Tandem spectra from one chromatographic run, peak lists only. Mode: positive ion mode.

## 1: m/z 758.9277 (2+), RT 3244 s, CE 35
257.100:15 541.028:27 550.212:38 551.297:24 555.383:13 558.409:13 607.380:17 714.537:50 723.141:12 803.222:26 827.593:14 830.304:16 910.605:18 959.605:26 967.522:67 1080.713:16 1260.726:100 1261.712:28

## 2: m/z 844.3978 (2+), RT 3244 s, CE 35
647.322:28 656.324:27 691.190:29 697.960:28 744.251:34 752.717:100 761.921:95 766.939:33 784.398:33 800.143:26 815.361:61 816.335:52 818.007:31 822.008:44 826.542:27 827.401:27 904.332:52 1293.631:66

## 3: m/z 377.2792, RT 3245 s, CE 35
343.349:5 359.322:61 360.299:100

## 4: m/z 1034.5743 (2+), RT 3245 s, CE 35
1370.581:10 1876.094:100 1906.961:26 1910.091:9 1934.084:12 1937.015:51 1938.836:15 1939.476:7 1948.344:86 1957.546:8 1965.584:13 1971.193:18 1976.701:7 1979.743:11 1981.054:46 1990.204:15 1992.508:16 1998.977:55

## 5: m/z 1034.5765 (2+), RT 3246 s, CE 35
1877.558:8 1889.660:12 1915.885:32 1928.628:6 1931.613:7 1939.361:14 1945.745:44 1950.427:7 1958.611:28 1968.738:13 1973.722:10 1975.457:77 1977.157:9 1979.585:55 1982.207:7 1983.340:9 1988.639:6 1998.528:100

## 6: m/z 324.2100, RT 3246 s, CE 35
268.099:100

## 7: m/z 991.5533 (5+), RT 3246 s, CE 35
930.832:15 953.251:18 1082.076:12 1110.458:45 1163.004:46 1191.335:12 1716.848:14 1856.444:22 1933.448:46 1936.102:29 1963.437:15 1978.928:54 1982.019:13 1985.099:27 1990.467:11 1992.179:11 1995.300:100 1997.805:13

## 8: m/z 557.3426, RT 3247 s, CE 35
473.354:43 485.391:4 503.366:29 521.306:20 539.350:100

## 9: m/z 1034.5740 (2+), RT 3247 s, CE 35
1890.153:10 1947.274:100 1955.601:6 1986.055:4 1990.107:7 1993.506:72 1997.139:4 1999.408:7

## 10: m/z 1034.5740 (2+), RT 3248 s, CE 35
1017.149:9 1857.819:14 1889.445:10 1923.777:21 1925.822:12 1933.657:10 1940.004:11 1941.971:58 1959.606:32 1961.373:35 1966.981:14 1977.073:22 1980.482:8 1982.615:8 1989.089:100 1990.169:27 1995.215:7 1998.816:8

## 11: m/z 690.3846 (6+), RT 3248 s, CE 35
583.395:35 698.445:21 865.657:26 896.700:14 1032.717:37 1370.577:33 1926.291:18 1936.560:59 1943.714:45 1965.170:100 1970.655:14 1976.854:30 1978.607:13 1979.926:78 1983.597:13 1987.185:21 1992.810:26 1997.075:82

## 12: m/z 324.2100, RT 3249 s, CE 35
268.122:100

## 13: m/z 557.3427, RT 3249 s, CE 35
473.325:46 485.406:5 503.374:34 521.393:18 539.393:100

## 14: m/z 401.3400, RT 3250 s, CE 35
348.351:25 365.368:48 366.330:19 383.427:100 384.466:17

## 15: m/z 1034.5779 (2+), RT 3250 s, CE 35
1024.047:8 1244.031:8 1896.768:65 1916.912:46 1932.993:18 1945.550:7 1946.252:11 1950.142:16 1954.791:15 1961.228:13 1962.813:12 1969.833:68 1974.041:31 1984.340:7 1991.229:6 1995.500:100 1998.418:54 1999.232:26

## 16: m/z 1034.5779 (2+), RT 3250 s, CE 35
698.533:17 977.252:15 1017.258:15 1371.107:18 1879.323:14 1902.063:50 1915.197:15 1928.747:24 1935.450:37 1944.439:25 1966.503:36 1967.118:28 1969.083:48 1985.747:77 1988.542:32 1989.501:35 1994.134:39 1997.788:100

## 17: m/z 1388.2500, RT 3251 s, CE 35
560.174:8 969.788:40 1012.535:22 1094.413:8 1149.638:19 1172.456:8 1321.334:100 1343.723:65 1356.602:38 1369.757:10 1371.904:29 1374.773:20

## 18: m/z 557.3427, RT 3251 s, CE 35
473.450:38 503.421:29 521.211:12 539.440:100

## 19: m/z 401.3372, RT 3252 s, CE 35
348.385:30 365.381:57 366.445:25 383.445:100 384.434:21

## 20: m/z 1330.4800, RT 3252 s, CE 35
913.295:17 940.220:70 1128.776:32 1191.321:50 1209.714:73 1230.101:27 1262.077:100 1287.338:33 1312.706:19

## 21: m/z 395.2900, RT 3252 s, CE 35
359.324:9 377.371:100

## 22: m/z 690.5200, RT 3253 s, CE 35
311.141:34 338.881:20 475.696:16 528.720:10 533.090:11 552.015:15 583.511:100 584.484:15 627.396:16 628.009:19 635.522:14 643.542:15 645.761:30 646.420:39 647.353:15 649.936:11 672.670:44 677.125:37

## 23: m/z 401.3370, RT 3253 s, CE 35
348.381:27 365.387:64 366.443:19 383.404:100 384.388:27

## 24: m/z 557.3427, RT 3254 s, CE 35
473.381:30 474.401:17 503.400:26 504.397:14 521.209:13 522.298:10 539.353:100 540.364:39

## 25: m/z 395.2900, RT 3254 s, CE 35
359.408:6 377.305:100

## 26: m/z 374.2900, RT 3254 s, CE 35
211.145:10 237.051:11 251.192:14 284.841:10 286.121:10 303.135:37 307.060:11 313.052:15 317.152:11 325.127:35 328.288:30 330.291:10 333.045:17 338.261:18 342.691:24 356.230:100 357.216:14 364.934:53

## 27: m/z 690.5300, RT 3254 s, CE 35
226.205:12 311.107:23 336.752:11 341.046:15 392.127:13 583.543:100 587.253:13 597.815:30 599.706:12 605.977:15 609.007:16 611.670:11 636.475:27 646.418:39 647.337:11 654.130:12 672.645:21 682.993:20

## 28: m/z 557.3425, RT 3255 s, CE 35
473.394:32 474.342:15 503.450:22 504.510:12 521.290:15 522.467:7 539.390:100 540.351:36

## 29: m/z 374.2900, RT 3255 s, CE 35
209.208:18 224.987:20 239.285:19 243.198:13 255.995:20 275.267:12 297.282:12 303.302:17 309.120:20 318.846:12 320.975:25 324.987:20 338.105:17 340.159:45 346.100:67 356.166:100 357.148:30 364.748:25

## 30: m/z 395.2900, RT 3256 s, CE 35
359.173:6 377.364:100

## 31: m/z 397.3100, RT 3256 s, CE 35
196.161:8 213.184:90 361.329:35 379.283:100

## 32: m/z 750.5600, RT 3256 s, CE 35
260.224:7 291.096:5 359.056:19 377.245:4 513.222:14 539.809:37 584.284:5 588.390:9 589.385:6 636.276:15 659.485:14 668.647:9 671.061:15 721.925:100 723.684:15 725.158:55 732.363:13 736.203:7

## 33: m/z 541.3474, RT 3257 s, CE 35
445.470:4 487.431:4 505.501:8 523.382:100

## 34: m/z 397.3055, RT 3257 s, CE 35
196.124:6 213.178:71 361.324:40 379.270:100

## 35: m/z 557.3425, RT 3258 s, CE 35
407.231:5 473.318:25 474.418:32 485.462:5 503.330:26 504.443:29 521.288:27 522.350:16 539.409:100 540.497:77

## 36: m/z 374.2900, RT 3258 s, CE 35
212.224:21 232.066:27 241.261:30 243.234:42 254.787:21 262.968:34 325.104:90 332.827:9 338.985:45 355.255:19 356.431:52 357.330:100 360.298:51

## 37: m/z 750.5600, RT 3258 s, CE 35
377.304:26 576.654:9 604.103:19 654.887:15 675.717:30 689.516:75 728.954:100

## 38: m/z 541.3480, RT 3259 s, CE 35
445.440:4 457.362:6 487.492:6 505.419:10 523.361:100

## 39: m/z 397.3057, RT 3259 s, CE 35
196.167:9 213.131:84 361.346:37 379.279:100

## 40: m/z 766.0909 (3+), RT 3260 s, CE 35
748.594:11 755.544:9 926.500:13 1868.136:9 1872.692:18 1895.093:32 1896.925:55 1900.417:25 1937.392:11 1950.695:14 1953.254:21 1958.566:9 1968.788:100 1971.858:30 1973.468:18 1975.753:14 1977.413:28 1991.820:25

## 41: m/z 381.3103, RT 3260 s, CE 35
363.324:100

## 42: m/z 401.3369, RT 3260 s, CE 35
330.776:4 348.274:9 365.353:26 367.348:25 384.398:100

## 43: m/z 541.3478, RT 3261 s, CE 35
445.370:5 457.412:9 487.396:8 505.341:10 523.342:100

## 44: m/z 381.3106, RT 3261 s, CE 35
363.337:100

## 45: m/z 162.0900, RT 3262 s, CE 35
143.978:100

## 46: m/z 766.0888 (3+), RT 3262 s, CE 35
685.921:6 865.609:5 926.520:5 1849.595:4 1876.021:11 1960.131:5 1964.548:5 1968.443:100 1969.966:38 1973.617:9 1981.684:6 1991.002:11 1992.809:17

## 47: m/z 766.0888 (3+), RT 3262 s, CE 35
926.623:13 1032.578:5 1924.039:6 1942.790:7 1945.032:7 1953.777:5 1956.375:7 1957.361:100 1958.299:61 1974.946:10 1979.259:8 1981.066:18 1984.229:29 1987.216:8 1992.477:19 1993.572:13 1996.365:61 1997.327:6

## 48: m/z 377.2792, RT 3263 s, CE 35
359.279:100

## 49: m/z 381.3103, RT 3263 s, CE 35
363.332:100

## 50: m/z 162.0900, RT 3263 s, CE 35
143.968:100

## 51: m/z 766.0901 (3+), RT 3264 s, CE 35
583.223:15 636.513:13 926.574:66 979.420:34 1032.595:31 1370.631:15 1897.552:49 1910.895:18 1914.739:50 1917.750:37 1952.308:69 1959.161:40 1961.159:16 1974.807:20 1983.842:100 1984.827:100 1985.743:15 1990.240:15

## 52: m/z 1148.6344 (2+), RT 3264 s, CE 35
926.765:42 1370.520:29 1843.440:11 1868.116:10 1884.419:27 1901.732:8 1907.030:25 1911.993:59 1936.103:13 1942.488:7 1951.065:69 1956.535:100 1977.495:18 1983.205:51 1984.157:60 1987.914:13 1994.140:25 1997.450:52

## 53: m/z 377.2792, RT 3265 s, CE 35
359.302:100

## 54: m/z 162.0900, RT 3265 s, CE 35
143.981:100

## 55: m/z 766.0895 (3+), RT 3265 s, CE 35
676.925:10 733.640:9 926.465:12 979.389:9 1895.715:13 1916.554:12 1932.759:32 1938.787:13 1941.491:98 1947.990:26 1952.803:10 1964.552:19 1976.649:9 1979.113:24 1986.748:100 1993.978:28 1995.557:17 1997.048:16

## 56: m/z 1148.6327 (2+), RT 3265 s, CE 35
747.859:8 926.375:21 970.705:9 976.397:10 1017.866:11 1299.497:13 1328.445:9 1356.915:8 1370.516:19 1925.031:14 1952.412:17 1957.063:11 1965.498:9 1969.089:58 1976.638:8 1985.424:17 1986.889:15 1997.071:100

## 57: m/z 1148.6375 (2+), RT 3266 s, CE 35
926.375:9 927.591:9 1370.482:7 1836.654:6 1859.690:47 1905.287:8 1917.400:15 1951.517:6 1964.526:10 1972.284:8 1973.168:84 1977.348:18 1978.158:7 1982.644:100 1987.774:6 1989.080:14 1992.482:11 1993.452:8

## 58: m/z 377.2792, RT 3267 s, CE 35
359.271:100

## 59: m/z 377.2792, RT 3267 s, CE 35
359.293:84 360.306:100

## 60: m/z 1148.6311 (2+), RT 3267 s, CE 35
926.609:22 1239.821:11 1271.348:9 1295.259:8 1370.321:13 1820.425:10 1838.395:37 1899.996:8 1912.692:39 1934.110:12 1973.446:8 1979.508:100 1983.778:15 1988.574:8 1989.542:14 1991.222:41 1993.426:31 1998.964:61

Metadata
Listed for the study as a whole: food metagenome, blank sample
Acquired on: LTQ-FT (Thermo Fisher Scientific)
Sample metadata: food: Bread; organism: food metagenome
Title: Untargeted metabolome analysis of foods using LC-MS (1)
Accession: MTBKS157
